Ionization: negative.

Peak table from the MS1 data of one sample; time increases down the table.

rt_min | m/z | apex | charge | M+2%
1.77 | 913.261 | 2.7e1 | - | -
1.78 | 606.072 | 4.1e0 | - | -
1.78 | 631.159 | 2.6e1 | - | -
1.78 | 183.011 | 1.4e1 | - | -
1.78 | 468.124 | 8.1e0 | - | -
1.79 | 631.177 | 2.3e1 | - | -
1.79 | 144.062 | 1.0e1 | - | -
1.79 | 133.047 | 4.0e0 | - | -
1.80 | 102.054 | 1.3e1 | - | -
1.80 | 146.937 | 7.1e0 | - | -
1.80 | 134.867 | 6.0e0 | - | -
1.82 | 102.944 | 1.1e1 | - | -
1.82 | 382.029 | 7.4e0 | - | -
1.82 | 112.986 | 6.1e0 | - | -
1.84 | 156.894 | 5.1e0 | - | -
1.84 | 145.924 | 4.1e0 | - | -
1.86 | 587.139 | 4.1e0 | - | -
1.88 | 183.016 | 1.7e1 | - | -
1.89 | 131.080 | 4.1e0 | - | -
1.89 | 631.169 | 2.5e1 | - | -
1.89 | 183.009 | 1.2e1 | - | -
1.91 | 709.117 | 8.1e0 | - | -
1.91 | 112.979 | 3.0e0 | - | -
1.92 | 629.178 | 7.1e0 | - | -
1.92 | 1097.354 | 6.1e0 | - | -
1.94 | 1242.385 | 2.7e1 | - | -
1.94 | 117.929 | 5.1e0 | - | -
1.94 | 116.927 | 1.7e1 | - | -
1.94 | 162.896 | 1.0e1 | - | -
1.94 | 164.896 | 4.1e0 | - | -
1.96 | 178.046 | 1.8e1 | - | -
1.96 | 1007.788 | 1.4e1 | - | -
1.96 | 146.937 | 7.2e0 | - | -
1.98 | 229.023 | 7.1e0 | - | -
1.99 | 1385.426 | 1.2e1 | - | -
2.01 | 1079.314 | 1.6e1 | - | -
2.01 | 1160.336 | 1.4e1 | 2 | -
2.02 | 1007.284 | 1.4e1 | 1 | -
2.03 | 565.044 | 1.5e1 | - | -
2.03 | 197.907 | 2.0e0 | - | -
